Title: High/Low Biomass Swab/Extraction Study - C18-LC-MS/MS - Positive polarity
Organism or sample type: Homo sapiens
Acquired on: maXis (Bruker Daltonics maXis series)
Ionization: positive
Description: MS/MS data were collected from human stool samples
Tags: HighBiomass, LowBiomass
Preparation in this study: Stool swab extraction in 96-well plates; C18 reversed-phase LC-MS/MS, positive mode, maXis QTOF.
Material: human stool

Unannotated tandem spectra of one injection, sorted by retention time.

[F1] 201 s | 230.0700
<mz_values>230.071 105.033 197.013 160.992 163.025 179.002 150.065 149.060 145.017 212.098 106.038 151.067 225.061 211.069 181.041 180.005 207.051 210.117 175.110 209.061 215.022 162.004 211.089 193.120 213.099 100.992 208.056 172.096</mz_values>
<intensity_values>100 37 20 17 16 14 12 11 10 7 6 6 6 6 5 5 4 4 4 4 4 3 3 3 3 3 3 3</intensity_values>

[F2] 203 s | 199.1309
<mz_values>199.130 167.082 154.062 135.948 158.094 155.034 192.091 158.056 182.160 137.021 174.986 106.068 154.127 152.146 197.103 196.082 156.961 181.114 140.065 153.131 106.038 135.011 165.020 153.089 125.064 154.082 79.057 114.975</mz_values>
<intensity_values>100 15 13 11 11 10 10 10 10 10 10 9 9 9 9 9 9 9 9 9 9 9 9 8 8 8 8 8</intensity_values>

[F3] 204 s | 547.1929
<mz_values>337.105 338.109 233.080 181.050 335.183 359.175 345.110 167.077 337.198 220.068 503.472 339.113 207.105 209.155 325.102 455.914 496.701 288.171 334.148 145.079 149.059 211.078 267.054 307.028 316.099 277.955 156.105 248.080</mz_values>
<intensity_values>100 30 11 8 7 6 6 6 5 5 5 5 5 5 5 5 5 5 5 5 5 5 5 5 5 4 4 4</intensity_values>

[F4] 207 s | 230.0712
<mz_values>105.033 230.073 172.098 213.153 149.064 209.072 194.100 198.143 171.105 119.083 168.066 87.043 195.135 162.006 143.103 173.118 114.971 196.066 187.122 211.130 160.989 210.088 220.083 107.084 159.070 221.111 125.102 183.127</mz_values>
<intensity_values>100 79 60 56 55 54 52 52 46 45 45 43 43 42 40 40 39 39 38 38 37 37 37 36 36 36 35 35</intensity_values>

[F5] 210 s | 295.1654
<mz_values>295.164 277.154 211.139 143.105 265.107 215.071 254.040 254.075 235.059 161.136 184.091 241.140 279.167 248.237 253.062 211.092 122.043 124.165 125.059 259.140 151.023 225.105 93.067 197.083 176.069 277.198 159.059 276.201</mz_values>
<intensity_values>100 54 16 14 13 12 12 12 11 11 11 10 10 10 10 10 10 10 10 10 9 9 9 9 9 9 9 9</intensity_values>

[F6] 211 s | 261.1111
<mz_values>261.113 231.110 225.154 224.083 203.074 237.075 233.109 216.108 162.066 190.094 243.175 238.055 175.094 165.125 148.040 160.994 126.095 190.071 162.010 236.127 184.089 211.063 212.102 105.033 156.036 213.906 222.031 135.080</mz_values>
<intensity_values>100 29 21 18 18 16 16 15 15 14 14 13 13 13 12 12 12 12 12 12 12 12 11 11 11 11 11 10</intensity_values>

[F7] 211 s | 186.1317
<mz_values>163.116 143.999 186.132 145.107 164.120 99.059 181.126 174.054 169.088 130.998 133.038 167.103 165.102 105.033 107.084 113.037 111.046 135.948 93.071 125.095 184.021 182.119 141.091 162.008 172.095 115.037 134.010 126.945</mz_values>
<intensity_values>100 88 66 52 38 31 29 29 28 27 26 26 26 24 23 23 22 22 21 21 20 20 19 19 19 18 17 17</intensity_values>

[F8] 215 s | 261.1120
<mz_values>203.064 124.127 130.069 217.099 225.162 160.984 191.065 227.162 188.024 258.125 147.052 239.066 137.095 129.073 145.002 242.153 225.152 80.949 162.005 164.077 229.093 245.148 145.962 220.065 179.000 194.075 191.106 177.086</mz_values>
<intensity_values>100 88 82 79 72 68 68 67 62 62 61 61 60 59 59 59 58 55 55 55 55 55 54 54 53 53 52 51</intensity_values>

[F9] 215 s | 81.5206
<mz_values>79.520 79.016 78.605</mz_values>
<intensity_values>100 81 45</intensity_values>

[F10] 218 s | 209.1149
<mz_values>209.115 173.137 127.076 149.062 188.103 167.142 99.046 162.008 105.059 133.033 150.101 188.122 99.084 128.075 150.064 86.074 123.077 201.044 153.094 175.100 105.033 94.131 171.000 187.030 199.064 133.103 193.986 79.055</mz_values>
<intensity_values>100 48 36 32 31 30 30 30 28 27 26 26 25 25 25 24 24 24 23 23 22 22 22 22 22 21 21 20</intensity_values>

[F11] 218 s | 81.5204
<mz_values>79.015</mz_values>
<intensity_values>100</intensity_values>

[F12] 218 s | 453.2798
<mz_values>453.281 451.263 451.230 331.138 133.086 291.151 201.978 435.269 265.092 111.084 304.143 253.071 217.082 236.115 431.199 398.073 326.121 369.085 393.158 139.079 397.157 209.118 261.118 295.089 333.048 213.137 323.137 342.125</mz_values>
<intensity_values>100 43 42 14 13 13 12 12 12 12 12 11 11 11 11 11 10 10 10 10 10 10 10 10 10 10 10 10</intensity_values>

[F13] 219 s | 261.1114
<mz_values>261.114 137.053 155.108 163.095 231.092 233.106 183.134 187.120 200.115 238.046 203.110 242.138 204.037 225.150 254.103 105.035 106.033 203.938 160.997 202.097 250.094 218.975 153.089 114.094 205.095 253.122 152.954 227.156</mz_values>
<intensity_values>100 21 21 21 21 19 19 18 18 18 18 17 17 17 16 16 16 16 16 16 16 15 15 14 14 14 14 14</intensity_values>

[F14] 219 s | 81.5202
<mz_values>79.017 81.521</mz_values>
<intensity_values>100 97</intensity_values>

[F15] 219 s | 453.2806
<mz_values>453.283 451.266 451.172 160.989 221.096 449.307 435.234 433.283 127.129 333.127 241.106 365.666 307.150 283.160 304.986 90.052 99.076 125.097 246.157 249.139 288.727 226.120 351.108 163.077 239.126 299.068 434.239 364.136</mz_values>
<intensity_values>100 77 25 24 23 22 21 21 20 19 19 18 17 17 17 17 17 17 16 16 16 15 15 15 15 15 15 15</intensity_values>

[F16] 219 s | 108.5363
<mz_values>97.029 97.989 86.999 99.009</mz_values>
<intensity_values>100 71 20 18</intensity_values>

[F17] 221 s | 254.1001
<mz_values>254.102 172.096 194.080 234.115 235.129 133.056 230.017 177.126 157.163 213.101 191.019 236.093 112.075 125.095 197.063 239.126 214.020 235.086 238.123 127.039 167.016 103.075 205.030 251.073 194.119 172.019 195.086 171.139</mz_values>
<intensity_values>100 85 84 68 63 58 58 56 53 51 50 50 47 46 45 44 44 44 44 43 42 41 41 41 39 37 37 36</intensity_values>

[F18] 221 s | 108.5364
<mz_values>98.512 89.505 97.523 97.030 97.994 101.407 103.344 95.136 95.546 95.402</mz_values>
<intensity_values>100 70 45 45 41 29 17 15 14 8</intensity_values>

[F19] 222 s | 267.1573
<mz_values>267.159 186.112 77.056 229.165 248.114 95.088 247.107 197.024 245.064 83.085 258.138 149.130 143.082 183.100 254.294 100.090 221.062 172.092 113.132 209.124 227.090 249.042 195.140 236.118 179.039 208.087 111.084 184.110</mz_values>
<intensity_values>100 35 32 29 28 27 27 26 26 25 25 25 24 24 23 23 23 22 21 21 21 21 21 21 20 20 19 19</intensity_values>

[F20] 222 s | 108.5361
<mz_values>97.027 99.011 87.006 106.031 97.993 98.858</mz_values>
<intensity_values>100 91 82 80 55 16</intensity_values>

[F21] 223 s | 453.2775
<mz_values>453.283 451.266 285.084 254.101 338.121 185.150 297.074 149.095 137.100 193.096 319.134 346.852 203.141 250.154 235.758 433.262 89.058 166.090 261.108 395.072 417.216 197.212 380.051 247.098 306.172 433.150 110.070 189.058</mz_values>
<intensity_values>100 48 30 24 23 18 18 17 16 16 16 15 15 15 15 15 14 14 14 14 14 14 14 13 13 13 13 13</intensity_values>

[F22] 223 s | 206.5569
<mz_values>105.035 144.008 177.092 195.050 148.086 119.050 204.055 194.075 196.089 163.108 149.096 184.097 145.029 176.027 166.097 171.030 107.086 185.080 164.921 165.117 84.962 129.073 132.972 162.991 178.996 195.109 102.973 128.997</mz_values>
<intensity_values>100 77 74 65 64 61 60 58 58 56 53 52 50 50 49 47 46 45 44 44 44 43 38 37 37 36 33 33</intensity_values>

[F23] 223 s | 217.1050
<mz_values>217.105 105.034 195.052 204.052 133.091 176.991 162.114 157.023 176.061 195.140 158.081 128.965 157.969 196.066 180.041 91.056 135.001 192.999 212.957 175.034 180.062 215.025 167.047 170.116 210.123 199.132 160.992 171.100</mz_values>
<intensity_values>100 53 50 50 36 35 34 34 32 31 29 29 29 28 26 25 25 24 24 23 23 23 22 21 21 20 20 20</intensity_values>

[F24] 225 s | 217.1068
<mz_values>217.104 195.051 179.003 163.034 180.105 202.119 207.033 158.075 98.975 200.075 145.017 160.992 204.032 143.992 184.110 215.020 165.089 176.930 105.033 113.971 106.038 129.094 142.984 163.075 204.055 197.047 199.129 194.937</mz_values>
<intensity_values>100 57 34 31 29 29 28 28 27 26 26 25 25 24 23 23 22 22 21 20 19 19 19 18 18 17 15 14</intensity_values>

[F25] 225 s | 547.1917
<mz_values>337.103 233.077 337.215 533.275 455.129 338.112 249.119 418.093 268.054 473.265 487.233 245.111 489.170 544.784 237.130 351.213 499.278 141.091 515.273 337.175 111.073 189.094 211.136 279.116 307.167 340.135 492.240 349.195</mz_values>
<intensity_values>100 34 30 22 21 20 20 20 19 19 19 19 19 19 18 18 18 17 17 17 17 17 17 17 17 17 17 16</intensity_values>

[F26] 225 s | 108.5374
<mz_values>98.513 97.031 99.512 98.013 97.987</mz_values>
<intensity_values>100 79 54 49 45</intensity_values>

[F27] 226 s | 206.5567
<mz_values>204.052 195.047 197.016 154.893 146.118 141.978 193.071 109.069 160.994 199.070 161.922 197.119 189.124 129.019 178.999 165.051 121.061 185.080 76.061 164.064 149.094 166.002 183.997 105.036 121.098 139.112 97.103 164.990</mz_values>
<intensity_values>100 97 95 71 64 60 60 58 57 55 53 53 51 49 47 44 42 40 38 37 36 36 36 34 31 31 27 27</intensity_values>

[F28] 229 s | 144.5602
<mz_values>84.961 122.017 133.052 117.035 137.098 103.956 121.968 131.069 131.960 97.991</mz_values>
<intensity_values>100 86 58 52 50 46 39 38 36 34</intensity_values>

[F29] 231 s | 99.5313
<mz_values>96.012 79.018 97.027 88.024</mz_values>
<intensity_values>100 78 67 58</intensity_values>

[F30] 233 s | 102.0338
<mz_values>88.024 79.017 97.027 91.001 97.009 87.066 84.958 91.037</mz_values>
<intensity_values>100 54 44 24 14 13 13 7</intensity_values>

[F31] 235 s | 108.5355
<mz_values>87.006 96.011 106.036 89.961</mz_values>
<intensity_values>100 89 80 13</intensity_values>

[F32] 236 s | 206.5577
<mz_values>105.037 173.999 194.089 142.054 194.968 125.989 166.993 129.051 130.085 179.003 180.124 106.036 136.045 160.075 124.136 137.091 188.076 193.093 196.094 160.025 144.001 160.990 143.075 198.994 204.109 162.008 204.049</mz_values>
<intensity_values>100 73 71 61 61 60 60 58 55 53 52 51 49 45 44 41 41 40 40 39 29 28 27 23 23 18 12</intensity_values>

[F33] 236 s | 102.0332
<mz_values>79.017 88.023 97.028 91.024 100.030 91.005 84.958 98.032 88.065 97.101 93.994</mz_values>
<intensity_values>100 76 62 12 12 11 9 8 8 6 3</intensity_values>

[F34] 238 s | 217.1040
<mz_values>217.101 160.993 105.032 195.047 200.069 176.106 155.113 207.119 181.163 187.063 147.977 153.048 172.111 135.114 178.996 107.091 95.088 91.053 115.075 185.077 194.069 137.100 153.121 196.066 191.018 196.096 198.056 214.099</mz_values>
<intensity_values>100 56 48 48 41 38 36 31 31 31 30 29 29 28 28 28 27 26 26 26 25 25 25 25 24 23 23 23</intensity_values>

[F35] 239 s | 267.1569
<mz_values>267.158 186.116 81.071 179.137 257.104 239.097 249.121 251.155 181.056 175.084 207.136 244.100 172.094 203.141 105.033 137.056 214.032 160.037 232.136 123.113 185.131 107.083 205.090 146.015 165.089 233.167 249.055 249.158</mz_values>
<intensity_values>100 44 34 32 29 27 27 26 24 24 24 24 23 23 23 23 23 22 22 20 20 20 20 20 20 20 20 20</intensity_values>

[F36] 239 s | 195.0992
<mz_values>185.084 177.055 136.073 126.972 153.075 179.007 152.959 89.068 173.059 143.113 192.091 149.111 133.964 110.105 95.072 195.102 98.973 134.960 152.095 131.978 170.973 189.778 138.063 95.894</mz_values>
<intensity_values>100 99 96 90 90 85 83 78 74 72 72 67 65 61 59 59 58 54 43 41 28 14 13 7</intensity_values>

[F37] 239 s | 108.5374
<mz_values>97.030 106.034 88.024 98.016 87.004</mz_values>
<intensity_values>100 100 95 76 44</intensity_values>

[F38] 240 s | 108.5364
<mz_values>87.004 79.019 97.031 106.034 87.084</mz_values>
<intensity_values>100 50 47 45 16</intensity_values>

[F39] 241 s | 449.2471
<mz_values>261.111 229.076 156.180 99.084 306.165 239.129 163.133 282.167 213.154 309.137 143.029 318.157 387.200 410.034 162.996 165.087 292.193 408.466 431.238 233.076 311.209 337.098 431.141 305.181 93.071 124.048 155.131 181.083</mz_values>
<intensity_values>100 93 63 63 59 57 56 56 55 55 53 52 51 51 50 50 50 50 50 49 49 49 49 48 47 47 47 47</intensity_values>

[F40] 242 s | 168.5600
<mz_values>105.034 157.052 142.899 145.031 145.010 140.054 167.000 158.054 155.032 93.032 147.078 118.964 155.061 161.095 115.006 162.000 151.076 133.017 123.117 165.028 158.990 112.992</mz_values>
<intensity_values>100 34 20 19 17 16 16 16 15 14 14 13 13 13 13 13 12 12 10 10 9 6</intensity_values>

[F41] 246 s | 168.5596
<mz_values>105.034 166.058 157.051 115.006 148.989 145.063 133.027 146.029 150.025 139.051 133.102 159.043 166.123 106.040 99.977 125.986 109.077 164.987 133.022 146.997 120.044 96.992 153.023 83.993 141.122 143.999 157.137</mz_values>
<intensity_values>100 37 37 27 21 11 11 11 11 10 10 9 9 9 8 8 8 8 7 7 7 7 7 6 6 6 6</intensity_values>

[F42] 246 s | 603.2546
<mz_values>365.137 366.140 261.111 160.992 262.110 295.084 367.212 223.964 589.791 461.501 300.969 331.070 340.091 318.845 234.137 313.101 550.289 259.885 514.259 524.608 341.126 567.330 289.136 484.185 147.115 179.103 337.099 553.289</mz_values>
<intensity_values>100 38 33 12 9 9 9 9 8 8 8 8 8 7 7 7 7 7 7 7 7 7 7 7 7 7 6 6</intensity_values>

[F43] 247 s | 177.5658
<mz_values>105.033 173.051 106.039 119.085 159.053 116.005 140.997 136.075 154.021 115.005 157.048 133.016 120.094 172.949 106.846</mz_values>
<intensity_values>100 76 73 62 57 56 56 55 55 50 50 49 48 39 25</intensity_values>

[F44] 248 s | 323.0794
<mz_values>323.078 160.992 179.001 307.191 283.277 193.021 243.163 258.094 114.098 141.127 259.117 109.067 249.093 183.108 203.122 213.096 261.119 171.035 305.206 175.110 239.122 167.147 294.124 313.166 154.995 287.199 246.012 157.111</mz_values>
<intensity_values>100 77 76 72 48 47 47 39 36 35 35 34 34 34 34 34 34 32 32 32 32 31 31 31 30 30 29 28</intensity_values>

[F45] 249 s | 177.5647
<mz_values>105.033 116.007 168.048 160.077 142.123 150.015 149.067 87.043 98.973 132.004 136.075 173.061 101.985 116.985 93.082</mz_values>
<intensity_values>100 61 60 50 45 45 43 42 39 38 38 38 37 37 23</intensity_values>

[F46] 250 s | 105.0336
<mz_values>105.035 77.038 102.019 95.049 76.932 79.020 97.132</mz_values>
<intensity_values>100 44 21 17 17 17 15</intensity_values>

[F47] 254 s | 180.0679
<mz_values>105.033 166.057 157.051 169.065 112.992 180.070 173.049 139.053 123.041 171.035 137.135 156.959 157.006 164.036 129.021 95.057 111.974 78.932 148.043 133.014 81.033 141.045 131.005 106.037 106.064 172.035 155.037 157.087</mz_values>
<intensity_values>100 67 50 19 17 13 12 11 11 11 10 10 10 9 9 8 8 8 8 8 8 8 7 7 6 6 6 6</intensity_values>

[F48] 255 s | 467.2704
<mz_values>467.274 465.244 449.273 387.384 267.160 147.047 261.109 99.080 139.056 430.221 156.038 222.950 257.165 450.269 101.059 349.118 135.119 446.236 243.138 131.089 229.069 293.177 215.126 139.121 177.092 304.157 177.115 201.151</mz_values>
<intensity_values>100 83 81 51 46 45 44 43 41 40 40 40 40 39 38 38 38 37 36 36 36 36 35 35 35 35 34 34</intensity_values>

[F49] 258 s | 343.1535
<mz_values>163.077 105.033 164.082 275.141 208.110 125.095 95.050 214.981 86.098 99.078 302.205 225.132 271.116 184.073 341.150 258.106 277.143 154.060 177.121 332.221 198.056 285.030 322.041 327.174 165.061 202.043 91.051 244.082</mz_values>
<intensity_values>100 40 30 18 18 18 16 16 15 15 15 15 15 14 14 14 14 14 14 14 14 14 14 14 13 13 13 13</intensity_values>

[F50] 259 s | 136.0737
<mz_values>136.072 94.069 125.019 133.056 133.017 115.041 134.070 129.026 95.047 117.056</mz_values>
<intensity_values>100 46 42 41 39 35 33 31 26 24</intensity_values>

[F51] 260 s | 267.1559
<mz_values>267.156 209.124 181.045 203.110 257.107 141.131 185.104 196.096 236.078 175.107 109.100 186.109 256.136 187.033 186.134 127.111 95.084 101.058 163.075 182.076 249.187 259.107 170.121 207.098 237.109 172.095 198.960 136.119</mz_values>
<intensity_values>100 20 17 16 16 16 15 15 15 15 14 14 13 13 13 12 12 12 12 12 12 11 11 11 11 11 11 10</intensity_values>
